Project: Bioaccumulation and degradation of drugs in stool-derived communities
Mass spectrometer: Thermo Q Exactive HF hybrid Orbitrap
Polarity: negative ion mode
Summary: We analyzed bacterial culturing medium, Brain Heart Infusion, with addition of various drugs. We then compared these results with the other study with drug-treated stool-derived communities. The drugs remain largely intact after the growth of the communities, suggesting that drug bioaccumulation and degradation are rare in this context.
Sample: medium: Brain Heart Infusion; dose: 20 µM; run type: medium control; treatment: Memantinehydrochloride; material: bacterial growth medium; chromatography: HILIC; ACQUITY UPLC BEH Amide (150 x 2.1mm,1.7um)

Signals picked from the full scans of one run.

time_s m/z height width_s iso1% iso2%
165 352.064 2.5e5 2 - -
165 296.102 2.5e5 2 - -
165 213.088 2.4e5 4 - -
165 314.136 2.1e5 3 - -
165 386.059 1.8e5 3 - -
165 262.087 1.7e5 2 - -
165 422.070 1.7e5 2 - -
165 405.200 1.4e5 2 - -
165 235.046 1.4e5 2 - -
165 300.120 1.4e5 2 - -
165 204.087 1.3e5 4 - -
166 210.088 1.5e6 2 9 -
166 209.066 1.3e6 2 8 -
166 685.319 1.2e6 2 64 -
166 746.357 6.7e5 3 40 -
166 560.258 6.3e5 2 29 -
166 341.109 5.4e5 2 - -
166 357.251 4.9e5 4 26 -
166 275.125 2.8e5 8 - -
166 261.100 2.8e5 2 - -
166 324.120 2.7e5 2 - -
166 657.323 2.7e5 2 - -
166 343.235 2.6e5 2 - -
166 420.235 2.2e5 3 - -
166 303.083 2.2e5 5 - -
166 488.237 1.8e5 4 - -
166 377.086 1.8e5 2 - -
166 355.235 1.7e5 5 - -
166 402.200 1.4e5 3 - -
166 476.237 1.3e5 3 - -
166 506.273 4.0e5 2 - -
166 444.210 3.5e5 4 27 -
166 716.348 2.2e5 2 - -
166 366.215 1.9e5 2 - -
166 645.311 1.9e5 4 - -
166 210.992 1.5e6 2 - -
166 284.136 1.0e6 2 - -
166 166.034 4.8e5 2 - -
166 270.121 4.4e5 2 - -
166 251.079 4.1e5 2 - -
166 430.194 3.6e5 6 - -
166 307.115 2.3e5 3 - -
166 583.201 2.1e5 2 - -
166 325.017 1.9e5 2 - -
166 473.153 1.7e5 2 - -
166 506.154 1.4e5 2 - -
167 224.023 7.0e5 2 - -
167 691.235 3.5e5 2 - -
167 224.077 2.9e5 3 - -
167 385.257 2.5e5 3 - -
167 216.110 2.3e5 2 - -
167 452.179 1.8e5 2 - -
167 168.981 1.8e5 2 - -
167 522.196 1.5e5 1 - -
167 229.083 1.1e6 2 - -
167 504.148 9.8e5 4 - -
167 428.215 6.5e5 2 15 -
167 320.173 5.7e5 2 - -
167 338.184 5.4e5 2 - -
167 263.071 4.6e5 3 - -
167 572.116 4.0e5 2 - -
167 407.168 3.8e5 6 29 -
167 500.237 3.5e5 3 - -
167 343.162 2.2e5 2 - -
167 421.246 2.2e5 2 - -
167 339.087 1.6e5 2 - -
167 75.525 1.6e5 2 - -
167 301.131 1.6e5 2 - -
167 294.110 1.4e5 2 - -
168 201.088 1.5e6 2 - -
168 517.214 1.3e6 2 18 -
168 387.189 9.6e5 2 - -
168 513.232 4.0e5 2 - -
168 353.183 3.5e5 2 - -
168 447.210 3.2e5 2 - -
168 406.183 3.1e5 4 - -
168 327.168 2.1e5 2 - -
168 101.071 1.8e5 2 - -
168 278.088 1.8e5 2 - -
168 272.125 1.7e5 2 - -
168 571.274 1.7e5 2 - -
168 499.253 1.5e6 2 18 -
168 74.024 1.5e6 2 - -
168 292.167 1.5e6 2 22 -
168 373.173 1.3e6 3 17 -
168 253.131 1.1e6 2 11 -
168 431.179 6.9e5 3 24 -
168 429.199 6.9e5 3 - -
168 188.104 6.3e5 2 - -
168 180.981 6.1e5 2 - -
168 287.136 4.2e5 2 - -
168 549.088 3.7e5 2 - -
168 180.077 3.5e5 2 - -
168 315.168 3.2e5 2 - -
168 105.031 3.0e5 2 - -
168 216.052 2.7e5 6 - -
168 435.236 2.3e5 2 - -
168 264.109 2.3e5 4 - -
168 331.178 2.2e5 2 - -
168 392.114 1.2e6 2 15 -
168 304.152 9.8e5 2 - -
168 546.735 8.6e5 2 - -
168 290.136 8.6e5 2 - -
168 72.008 6.9e5 2 - -
168 191.003 6.4e5 2 - -
168 604.248 5.4e5 2 - -
168 238.987 5.4e5 3 - -
168 399.054 4.8e5 2 - -
168 85.028 4.7e5 8 - -
168 88.987 4.2e5 5 - -
168 295.094 3.9e5 2 - -
168 369.043 3.8e5 2 - -
168 388.150 3.6e5 2 - -
168 190.279 3.6e5 4 - -
168 191.763 3.5e5 3 - -
168 306.083 2.4e5 2 - -
168 474.221 2.2e5 7 - -
168 808.306 1.8e5 2 - -
169 403.149 1.1e6 2 - -
169 246.110 7.3e5 3 - -
169 586.285 7.3e5 2 - -
169 95.024 3.8e5 3 - -
169 405.071 3.5e5 2 - -
169 335.146 2.7e5 2 - -
169 445.194 2.6e5 7 - -
169 210.007 2.4e5 2 - -
169 268.050 2.3e5 2 - -
169 211.001 2.2e5 2 - -
169 330.094 1.6e5 2 - -
169 138.984 1.3e6 2 - -
169 191.029 1.1e6 5 - -
169 147.042 1.1e6 2 - -
169 183.970 9.4e5 2 - -
169 195.992 8.6e5 2 - -
169 193.035 7.1e5 5 - -
169 315.081 6.2e5 2 - -
169 629.309 5.8e5 2 - -
169 201.981 5.7e5 2 - -
169 389.168 5.7e5 4 - -
169 297.086 5.2e5 2 - -
169 279.018 4.9e5 2 - -
169 191.006 4.6e5 8 - -
169 502.216 3.9e5 2 - -
169 365.157 3.8e5 3 - -
169 261.073 2.6e5 3 - -
169 94.994 2.5e5 4 - -
169 357.226 2.0e5 5 - -
169 391.184 1.5e5 4 - -
170 417.163 1.2e6 2 - -
170 220.082 1.1e6 2 - -
170 293.099 8.1e5 2 - -
170 374.169 7.1e5 2 - -
170 345.142 6.7e5 2 - -
170 383.114 5.0e5 2 - -
170 182.996 4.7e5 3 - -
170 146.543 4.6e5 2 - -
170 345.050 4.5e5 2 - -
170 145.550 4.4e5 2 - -
170 443.080 3.3e5 2 - -
170 676.307 3.3e5 2 - -
170 365.120 3.2e5 2 - -
170 419.131 3.1e5 2 - -
170 278.125 2.9e5 4 - -
170 573.254 2.1e5 2 - -
170 382.173 2.1e5 5 - -
170 185.006 2.0e5 4 - -
170 433.242 1.7e5 2 - -
170 261.109 1.7e5 5 - -
170 190.974 1.4e6 4 - -
170 456.210 5.9e5 3 - -
170 602.196 4.7e5 2 - -
170 289.067 4.0e5 2 - -
170 459.137 2.9e5 2 - -
170 387.237 1.6e5 4 - -
170 302.559 1.6e5 8 - -
171 174.088 1.3e6 2 - -
171 393.152 7.7e5 4 - -
171 202.083 7.0e5 2 - -
171 343.210 6.2e5 3 - -
171 337.126 3.5e5 2 - -
171 318.131 1.4e6 3 13 -
171 171.006 8.1e5 2 - -
171 308.099 5.2e5 3 - -
171 329.220 5.0e5 4 - -
171 293.049 4.3e5 3 - -
171 343.235 3.3e5 3 - -
171 574.214 2.9e5 2 - -
171 423.152 2.6e5 3 - -
171 415.184 2.4e5 5 - -
171 313.152 2.3e5 2 - -
171 289.124 2.0e5 4 - -
171 149.008 1.9e5 2 - -
171 518.211 1.8e5 4 - -
171 150.970 1.6e5 2 - -
171 92.006 1.3e5 5 - -
171 115.920 1.2e6 7 - -
171 523.325 1.0e6 3 29 -
171 315.204 8.6e5 3 - -
171 276.120 6.7e5 3 - -
171 559.199 5.5e5 2 - -
